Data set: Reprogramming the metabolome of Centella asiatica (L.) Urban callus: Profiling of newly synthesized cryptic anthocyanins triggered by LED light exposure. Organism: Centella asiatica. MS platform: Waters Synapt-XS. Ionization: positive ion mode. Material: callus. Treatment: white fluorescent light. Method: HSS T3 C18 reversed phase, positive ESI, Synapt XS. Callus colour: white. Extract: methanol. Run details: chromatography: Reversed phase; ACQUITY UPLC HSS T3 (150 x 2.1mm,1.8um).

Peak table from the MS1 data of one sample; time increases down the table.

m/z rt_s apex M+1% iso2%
460.219 714 3.4e3 21 -
497.157 715 1.1e3 - -
479.146 715 8.8e2 - -
377.153 715 1.9e3 23 -
395.167 715 1.1e3 27 8
290.109 715 9.5e2 14 -
435.161 715 1.4e4 19 -
430.205 715 1.1e4 18 4
446.310 716 1.3e3 30 -
387.138 721 2.7e3 19 6
437.143 723 7.4e3 21 4
613.205 723 2.3e3 32 13
419.203 723 1.4e3 21 -
177.069 723 1.4e3 11 -
631.216 723 3.8e3 34 11
587.221 724 9.5e2 - -
541.269 725 1.3e3 31 9
527.197 725 3.7e3 30 6
545.210 725 4.4e3 36 8
468.294 728 1.3e3 - -
446.311 728 2.4e3 27 8
460.290 729 1.2e3 23 -
485.238 729 1.4e3 24 -
480.283 729 1.4e3 25 29
325.253 732 1.6e3 25 -
177.069 733 2.5e3 13 -
631.217 733 1.6e3 32 9
195.081 733 1.3e3 - -
648.243 734 9.6e2 45 15
388.218 738 1.1e3 - -
865.395 740 1.3e3 42 19
835.383 741 1.5e3 49 -
419.203 742 1.8e3 28 9
249.132 742 1.2e3 - -
615.307 743 1.3e3 34 -
667.417 745 1.0e3 50 10
219.193 757 9.0e2 16 -
264.252 758 1.2e3 22 -
526.301 772 3.1e3 31 11
226.199 778 1.6e3 - -
244.210 778 1.5e3 - -
425.213 779 1.3e4 21 -
420.256 779 9.4e3 21 4
441.187 779 9.4e2 - -
469.274 780 1.3e3 28 10
247.187 783 1.1e3 20 -
247.187 802 1.3e3 - -
318.304 807 8.7e2 - -
242.304 819 1.3e4 15 2
228.214 821 1.2e3 - -
343.323 824 2.7e3 22 -
240.250 824 1.0e3 - -
279.115 828 2.0e3 22 -
316.309 829 2.4e3 19 -
158.167 829 1.1e4 10 -
199.197 830 1.1e3 16 -
247.187 833 1.8e3 - -
225.214 838 1.2e3 18 -
298.297 838 1.1e3 24 -
304.324 855 9.5e3 21 3
398.273 867 1.9e3 - -
376.289 867 1.7e3 22 -
393.317 867 8.6e2 28 -
371.356 870 1.2e3 30 -
699.408 874 1.3e3 - -
247.187 876 2.7e3 - -
402.389 877 1.4e3 31 -
332.356 880 4.7e3 21 3
247.187 883 3.0e3 - -
326.403 890 4.0e3 19 4
354.296 894 1.5e3 - -
355.312 895 1.2e3 28 -
701.428 895 4.0e3 35 9
376.336 896 1.4e3 21 -
398.320 896 3.4e3 17 3
442.350 897 2.5e3 21 -
420.366 897 1.4e3 30 -
486.379 898 1.2e3 28 -
464.394 898 1.1e3 32 -
701.428 903 1.9e3 35 10
200.215 906 2.2e3 16 -
520.382 906 3.2e3 27 7
241.246 906 1.1e3 23 -
359.269 909 1.2e3 - -
354.313 910 1.0e3 - -
520.382 914 3.2e3 26 7
398.255 915 2.0e3 23 -
247.187 921 4.7e3 - -
204.155 924 2.2e3 21 -
235.188 926 1.3e3 - -
539.360 927 1.2e3 31 -
496.379 933 8.6e2 - -
313.258 935 9.5e2 - -
399.281 937 2.2e3 18 -
611.905 937 1.2e3 68 -
633.926 937 9.8e2 64 -
421.266 938 3.1e3 20 -
565.395 938 8.6e2 23 -
567.877 938 1.5e3 74 -
589.892 938 1.2e3 68 -
545.862 938 1.7e3 56 -
426.353 938 1.2e3 29 -
470.381 938 1.0e3 28 -
570.357 938 9.8e2 59 -
548.341 939 9.0e2 71 -
523.848 939 1.2e3 71 -
359.269 940 1.3e3 - -
301.163 943 2.0e3 20 -
342.196 943 1.2e3 22 -
279.181 943 1.1e5 12 1
205.102 943 6.9e3 14 -
149.035 944 3.8e3 7 -
228.249 949 1.0e3 - -
575.550 951 1.3e3 - -
166.111 955 9.1e2 - -
324.315 957 2.9e3 19 -
458.383 959 8.6e2 26 -
267.290 960 1.1e3 23 -
279.115 960 3.0e3 - -
270.299 963 1.9e3 16 -
184.999 1079 2.5e3 - -
226.030 1079 2.4e3 - -
359.269 1079 1.1e3 15 -
247.186 1079 3.8e5 11 1
226.968 1079 5.2e3 - -
289.201 1079 3.9e3 18 -
225.155 1079 3.5e3 - -
183.139 1079 2.3e3 10 -
288.165 1079 1.2e3 - -
330.230 1079 9.8e2 - -
365.133 1079 9.6e2 - -
271.187 1079 9.6e2 - -
165.127 1079 1.6e4 - -
370.276 1079 5.4e3 25 -
288.215 1079 4.3e3 - -
230.158 1079 3.8e3 - -
206.156 1079 2.8e3 - -
432.201 1079 2.5e3 - -
265.198 1079 2.4e3 17 -
166.127 1079 1.3e3 - -
224.168 1080 8.0e3 - -
207.142 1080 1.4e3 - -
276.215 1080 1.2e3 - -
166.111 1080 1.1e3 - -
226.029 1080 2.4e3 - -
184.998 1080 2.2e3 14 37
151.047 1080 1.3e3 - -
228.026 1080 8.9e2 - -
167.024 1081 2.7e3 - -
208.056 1081 1.8e3 - -
182.999 1081 1.0e3 - -
182.002 1081 9.2e2 - -
279.114 1088 1.9e3 - -
200.004 1108 1.0e3 - -
